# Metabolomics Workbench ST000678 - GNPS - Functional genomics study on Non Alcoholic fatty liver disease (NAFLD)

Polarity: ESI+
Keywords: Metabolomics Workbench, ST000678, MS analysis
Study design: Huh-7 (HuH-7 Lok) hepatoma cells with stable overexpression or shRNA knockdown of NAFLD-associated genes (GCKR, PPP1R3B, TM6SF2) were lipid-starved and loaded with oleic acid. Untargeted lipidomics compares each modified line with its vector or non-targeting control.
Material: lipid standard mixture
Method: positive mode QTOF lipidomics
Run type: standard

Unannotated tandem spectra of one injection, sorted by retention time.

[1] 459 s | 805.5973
strong (>30%): 143.1541 805.5903
medium (5-30%): 143.1184 415.2622 663.4651 685.4255
weak (<5%): 413.2696 414.2689 743.4449

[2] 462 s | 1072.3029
strong (>30%): 1072.3036
medium (5-30%): 355.0693 371.1003 429.0879 445.1187 1037.2606
weak (<5%): 221.0836 223.0635 266.9988 281.0506 297.0820 341.0172 415.0360 503.1060 519.1371 577.1238 799.1786 815.2120 1021.2390 1068.8739

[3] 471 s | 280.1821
strong (>30%): 149.0232 150.0264
medium (5-30%): 205.0851 206.0891
weak (<5%): 121.0292 122.0312

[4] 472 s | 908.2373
strong (>30%): 908.2344
medium (5-30%): 355.0685 371.0994 429.0899 445.1190
weak (<5%): 207.0300 223.0621 267.0000 281.0493 297.0813 341.0191 503.1096 519.1357 521.1178 905.3237

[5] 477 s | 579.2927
strong (>30%): 301.1398
medium (5-30%): 579.2886

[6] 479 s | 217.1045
strong (>30%): 98.9745 158.0099 217.1049
medium (5-30%): 111.0934 115.9618 157.0201 175.9807
weak (<5%): 54.9913 83.0514 130.9696 155.0632 156.9335

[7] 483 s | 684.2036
strong (>30%): 684.2000
medium (5-30%): 341.0157 355.0685 429.0874
weak (<5%): 147.0643 207.0316 221.0833 266.9978 281.0493 295.1043 400.9806 475.0043 489.0524

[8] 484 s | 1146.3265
strong (>30%): 1146.3231
medium (5-30%): 355.0689 371.1003 429.0862 445.1186 1111.2812
weak (<5%): 221.0842 266.9989 281.0490 297.0806 341.0157 415.0349 503.1064 519.1356 577.1226 651.1426 889.2290 1095.2631

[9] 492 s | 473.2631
strong (>30%): 473.2670
medium (5-30%): 59.0627 413.2639
weak (<5%): 88.1115 102.1295 195.0927 249.0202 301.1338 357.1599 371.8805 412.8931 415.2188 415.2748 438.2915

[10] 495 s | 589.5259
strong (>30%): 589.5202
medium (5-30%): 59.0622

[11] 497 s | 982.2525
strong (>30%): 982.2542
medium (5-30%): 355.0695 371.0991 429.0898 445.1198
weak (<5%): 223.0615 266.9951 281.0507 297.0808 341.0170 503.1101 519.1349 979.1115

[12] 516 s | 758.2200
strong (>30%): 758.2197
medium (5-30%): 281.0499 341.0176 429.0880 503.1059
weak (<5%): 147.0650 207.0312 221.0838 266.9988 295.1027 326.9658 355.0693 415.0364 741.1980 755.7997

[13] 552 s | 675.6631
strong (>30%): 360.3517 640.6266
medium (5-30%): 658.6351 675.6642

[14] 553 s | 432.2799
strong (>30%): 119.0846 154.1216 415.2137
medium (5-30%): 133.0849 135.0797 379.2458 415.1912 415.2479 415.2778

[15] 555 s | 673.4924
strong (>30%): 638.6148
medium (5-30%): 358.3354 673.4840
weak (<5%): 639.6134 639.6359 640.6133

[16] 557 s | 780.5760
strong (>30%): 640.6271 745.6172 780.5771
medium (5-30%): 475.3307 679.6057 727.6238 744.4477 745.6613 762.5598 762.6251 763.6285
weak (<5%): 221.0453 222.0478 223.0479 440.2737 482.2766 641.6363 680.5953 680.6304 733.5825 744.4802 763.6602

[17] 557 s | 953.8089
strong (>30%): 279.1589 640.6259 675.6613
medium (5-30%): 149.0241 205.0834 360.3519 658.6289 953.8016
weak (<5%): 658.6567 846.5570 893.5434

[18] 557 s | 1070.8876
strong (>30%): 413.2646 680.6206 1070.8979
weak (<5%): 679.6212

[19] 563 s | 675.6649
strong (>30%): 640.6281
medium (5-30%): 360.3516 675.6601

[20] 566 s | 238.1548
strong (>30%): 196.1410 203.0942 221.1576 238.1543
medium (5-30%): 84.0786 88.1112 196.1053
weak (<5%): 155.1178 155.9345

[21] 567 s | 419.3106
strong (>30%): 149.0226 419.3063
medium (5-30%): 71.0878 88.1077 127.1461 275.1573 301.1428 358.9095
weak (<5%): 85.0988 102.1277

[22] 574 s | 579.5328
strong (>30%): 301.1395 579.5316

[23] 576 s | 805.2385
strong (>30%): 413.2630 414.2676 415.2724 805.2418
medium (5-30%): 143.1536 223.0595 267.0044 281.0498 355.0676 371.1010 371.1169 372.1141 415.2982 500.6772 641.0909 682.8467 727.4701 744.9423 745.0945 745.1716 745.4463 787.6464

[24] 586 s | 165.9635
strong (>30%): 165.9620
medium (5-30%): 65.9266 80.9484 121.9764 124.9347 124.9422 148.9967 152.9475
weak (<5%): 73.0717

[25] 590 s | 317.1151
strong (>30%): 317.1153
medium (5-30%): 256.9639
weak (<5%): 59.0626 88.1145 98.9751 102.0869 102.1290 128.9555 282.2549 300.2600

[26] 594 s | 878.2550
strong (>30%): 355.0688 371.1027 878.2498
medium (5-30%): 223.0631 266.9987 281.0495 297.0794 341.0161 429.0891 445.1185 503.0990
weak (<5%): 207.0303 221.0822 265.0235 372.1113 519.1269 818.4044 818.5579 818.6225 842.4537 859.7578 860.3952

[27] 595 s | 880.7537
strong (>30%): 880.7473
medium (5-30%): 266.9977 281.0457 341.0158 355.0685 356.0691 357.0648 371.1026 372.1113 373.0962 431.0759 445.1199 448.1095 579.5182 607.5565 761.4810 761.5088 791.5465 820.4479 820.5337 829.6943 862.6858

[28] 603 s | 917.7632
strong (>30%): 857.6971 917.7581
medium (5-30%): 223.0653 281.0517 282.0595 323.0915 355.0683 356.0781 371.0974 373.1015 446.1204 547.3527 575.3801 799.6293 815.6423 815.6843 822.4714 827.6646 857.5768 857.7349 864.5741 899.7661

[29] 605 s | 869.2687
strong (>30%): 869.2593
medium (5-30%): 564.8010 565.8045 612.8831 613.8887
weak (<5%): 563.7941 566.8137 580.8257 596.8653 804.5018

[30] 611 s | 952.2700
strong (>30%): 952.2671
medium (5-30%): 281.0506 341.0172 355.0692 371.1011 429.0891 445.1237 621.3007 845.5412
weak (<5%): 88.1147 207.0333 223.0679 266.9996 297.0810 445.1541 503.0984 845.5023 845.5836 892.2471 892.2945 892.3767 905.6393

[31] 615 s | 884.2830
strong (>30%): 884.2812
medium (5-30%): 579.8218 580.8287 581.8315 611.8770 612.8809
weak (<5%): 578.8207 582.8339 610.8710 613.8920 824.0086 824.4763

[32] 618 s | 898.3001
strong (>30%): 898.2947
medium (5-30%): 593.8362 594.8437 595.8477 596.8576 609.8664 610.8716
weak (<5%): 592.8284 597.8585 611.8753 612.8831 613.8912

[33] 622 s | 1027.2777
strong (>30%): 1027.2897
medium (5-30%): 281.0493 341.0171 355.0690 356.0695 371.0999 372.1006 429.0890 445.1185
weak (<5%): 223.0623 266.9994 282.0516 297.0807 342.0179 357.0677 373.0984 430.0914 431.0844 446.1180 447.1150 503.1031 519.1400

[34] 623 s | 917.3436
strong (>30%): 612.8837 613.8906 917.3432
medium (5-30%): 611.8788 614.8949
weak (<5%): 914.4133

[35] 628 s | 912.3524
strong (>30%): 607.8539 608.8589 609.8660 610.8726 611.8770 612.8854
medium (5-30%): 606.8474 613.8870

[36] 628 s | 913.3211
strong (>30%): 609.8661 913.3204
medium (5-30%): 608.8594 610.8727 611.8797 612.8848 613.8884
weak (<5%): 607.8540

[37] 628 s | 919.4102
strong (>30%): 613.8904 614.8937
medium (5-30%): 612.8860 615.9001

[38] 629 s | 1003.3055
strong (>30%): 921.2985
medium (5-30%): 102.1284 918.2558 918.2819 918.3029

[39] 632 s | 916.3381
strong (>30%): 611.8784 612.8848 916.3387
medium (5-30%): 613.8907
weak (<5%): 610.8724 614.8941

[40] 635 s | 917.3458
strong (>30%): 612.8848 917.3450
medium (5-30%): 613.8901
weak (<5%): 611.8783 614.8938

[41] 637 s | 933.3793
strong (>30%): 933.3738
medium (5-30%): 612.8782 613.8961 628.9089 629.9258
weak (<5%): 611.8868 612.8630 612.9155 613.8643 628.9402 645.9518

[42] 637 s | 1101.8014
strong (>30%): 1041.7302 1101.8053
medium (5-30%): 281.0487 341.0035 341.0130 355.0652 355.0853 356.0701 357.0698 371.1074 372.0950 429.0818 429.1046 1041.6656 1041.7659 1041.8115 1042.1464 1047.7582
weak (<5%): 207.0258 373.0857 445.1377 999.7957

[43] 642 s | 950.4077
strong (>30%): 645.9481 950.4062
medium (5-30%): 613.8898
weak (<5%): 612.8827 614.8983 644.9420 646.9576

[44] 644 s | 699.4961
strong (>30%): 699.4915
medium (5-30%): 579.5363 601.5101
weak (<5%): 447.2367

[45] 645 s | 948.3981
strong (>30%): 948.3950
medium (5-30%): 611.8845 612.8922 643.9418 644.9357 645.9496 857.7758 888.4539
weak (<5%): 612.8561 612.9260 643.9037 645.9091 743.4319 857.7210 888.7295

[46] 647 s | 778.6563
strong (>30%): 743.6215 778.6635
medium (5-30%): 221.0465 473.3260 761.6377
weak (<5%): 193.0145 461.2997 701.5777 713.5707 725.6025 725.6306

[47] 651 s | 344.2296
strong (>30%): 327.0781 327.1981
medium (5-30%): 98.9837 174.9899 251.0004 303.1493 327.0139
weak (<5%): 88.1154 133.0838 153.0655 164.0713 177.1067 215.0251 302.1403

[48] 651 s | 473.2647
strong (>30%): 473.2650
medium (5-30%): 59.0628 88.1140 378.9138 413.2564 413.2751
weak (<5%): 102.1271

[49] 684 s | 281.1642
strong (>30%): 149.0228 150.0261 151.0276
medium (5-30%): 206.0887 207.0912 281.1650
weak (<5%): 123.0330 205.0870

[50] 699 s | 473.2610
strong (>30%): 413.2678 473.2612
medium (5-30%): 59.0626 301.1427 414.2699 415.2657 456.2264
weak (<5%): 88.1142 287.0035 368.8758 378.9102 412.8636 412.9821 413.0353 436.9357 455.9672 455.9858

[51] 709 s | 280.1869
strong (>30%): 149.0229 150.0261
medium (5-30%): 205.0852 206.0888
weak (<5%): 121.0281 122.0316

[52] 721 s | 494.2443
strong (>30%): 476.2279 494.2387
medium (5-30%): 102.1278 293.1903 325.2130
weak (<5%): 103.1333 167.9899 277.2145 295.2235 413.0857 433.9156 434.0274 477.1958

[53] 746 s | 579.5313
strong (>30%): 301.1405
medium (5-30%): 579.5325
